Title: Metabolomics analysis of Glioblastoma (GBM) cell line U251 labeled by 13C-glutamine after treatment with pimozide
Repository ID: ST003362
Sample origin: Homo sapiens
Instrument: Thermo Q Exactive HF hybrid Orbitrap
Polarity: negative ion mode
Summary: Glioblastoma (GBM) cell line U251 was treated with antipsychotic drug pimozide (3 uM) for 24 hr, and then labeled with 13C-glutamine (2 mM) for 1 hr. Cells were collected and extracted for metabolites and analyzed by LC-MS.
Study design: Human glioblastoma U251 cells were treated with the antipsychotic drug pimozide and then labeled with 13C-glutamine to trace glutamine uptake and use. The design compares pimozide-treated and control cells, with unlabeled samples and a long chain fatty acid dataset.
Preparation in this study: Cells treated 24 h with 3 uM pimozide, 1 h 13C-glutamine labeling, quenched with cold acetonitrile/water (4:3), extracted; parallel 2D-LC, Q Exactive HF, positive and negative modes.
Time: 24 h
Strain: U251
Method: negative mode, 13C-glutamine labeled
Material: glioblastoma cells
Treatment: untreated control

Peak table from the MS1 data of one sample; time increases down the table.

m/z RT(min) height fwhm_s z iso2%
194.946 1.12 4.2e5 2 - -
345.897 1.12 1.6e5 1 - -
212.023 1.12 1.4e6 2 - -
327.943 1.12 1.3e6 11 - -
379.063 1.12 1.2e6 4 - -
269.983 1.12 1.2e6 6 - -
249.039 1.12 8.8e5 6 - -
274.887 1.12 4.7e5 3 - -
464.021 1.12 4.6e5 1 - -
269.014 1.12 4.3e5 2 - -
219.049 1.12 4.2e5 1 - -
287.939 1.12 3.9e5 1 - -
171.006 1.12 3.6e5 5 - -
174.088 1.12 3.4e5 1 - -
318.091 1.12 2.1e5 2 - -
131.083 1.12 1.6e5 2 - -
442.039 1.12 7.2e5 3 - -
308.005 1.12 4.8e5 3 - -
246.046 1.12 1.9e5 2 - -
445.905 1.12 1.8e5 2 - -
247.057 1.13 1.2e6 4 - -
211.031 1.13 5.5e5 5 - -
443.046 1.13 6.8e5 3 - -
406.062 1.13 6.3e5 2 - -
349.925 1.13 5.5e5 2 - -
329.940 1.13 4.0e5 2 - -
501.005 1.13 3.6e5 2 - -
277.050 1.13 2.4e5 2 - -
401.046 1.13 5.1e5 1 - -
387.947 1.13 4.8e5 2 - -
229.046 1.13 2.3e5 3 - -
298.917 1.13 2.1e5 4 - -
385.901 1.13 9.1e5 4 - -
176.936 1.13 6.3e5 7 - -
351.969 1.13 3.5e5 3 - -
233.078 1.13 2.1e5 2 - -
269.039 1.14 4.8e5 2 - -
289.969 1.14 1.6e6 8 - -
329.987 1.14 1.2e6 5 - -
192.018 1.14 1.2e6 8 - -
503.958 1.14 1.1e6 7 - -
347.927 1.14 8.0e5 4 - -
421.064 1.14 5.5e5 2 - -
387.899 1.14 4.1e5 2 - -
407.884 1.14 3.7e5 4 - -
233.968 1.14 2.1e5 2 - -
138.860 1.14 2.0e5 2 - -
465.843 1.14 1.8e5 1 - -
336.715 1.14 1.5e5 2 - -
291.966 1.14 6.4e5 3 - -
187.861 1.14 6.4e5 8 - -
561.918 1.14 4.3e5 1 - -
289.115 1.14 2.1e5 2 - -
236.041 1.14 2.1e5 2 - -
338.066 1.14 1.8e5 1 - -
203.067 1.15 7.0e5 2 - -
138.915 1.15 5.1e5 4 - -
257.062 1.15 4.0e5 1 - -
405.886 1.15 1.8e5 7 - -
382.073 1.15 1.7e5 1 - -
157.037 1.15 3.6e5 1 - -
216.881 1.15 3.2e5 7 - -
258.055 1.15 1.2e6 2 - -
366.057 1.16 5.9e5 5 - -
189.858 1.16 5.1e5 3 - -
198.918 1.16 2.0e5 4 - -
222.842 1.16 1.6e5 1 - -
622.992 1.16 1.3e6 2 - -
205.083 1.16 2.3e5 1 - -
120.981 1.16 1.9e5 3 - -
390.757 1.16 1.6e5 3 - -
110.976 1.17 1.2e6 2 - -
216.099 1.17 1.5e5 1 - -
196.074 1.17 3.9e5 1 - -
646.987 1.17 3.9e5 2 - -
152.986 1.17 1.9e5 2 - -
404.999 1.17 1.5e5 2 - -
176.056 1.18 4.6e5 2 - -
406.005 1.18 3.4e5 2 - -
120.981 1.18 1.9e5 2 - -
462.950 1.18 1.7e5 2 - -
459.969 1.18 7.2e5 3 - -
460.953 1.18 5.5e5 3 - -
568.057 1.18 4.9e5 2 - -
226.949 1.18 1.9e5 2 - -
605.008 1.18 1.8e5 1 - -
644.988 1.18 9.6e5 3 1 -
424.976 1.18 8.1e5 3 - -
461.965 1.18 1.9e5 2 - -
341.869 1.19 5.3e5 2 - -
268.086 1.19 2.6e5 1 - -
347.003 1.19 4.2e5 2 - -
283.910 1.19 1.4e6 2 - -
339.873 1.19 4.9e5 2 - -
285.906 1.19 4.1e5 1 - -
702.947 1.19 2.9e5 2 - -
387.898 1.19 1.8e5 3 - -
343.865 1.19 1.6e5 1 - -
175.073 1.20 4.5e5 1 - -
397.832 1.20 1.7e5 1 - -
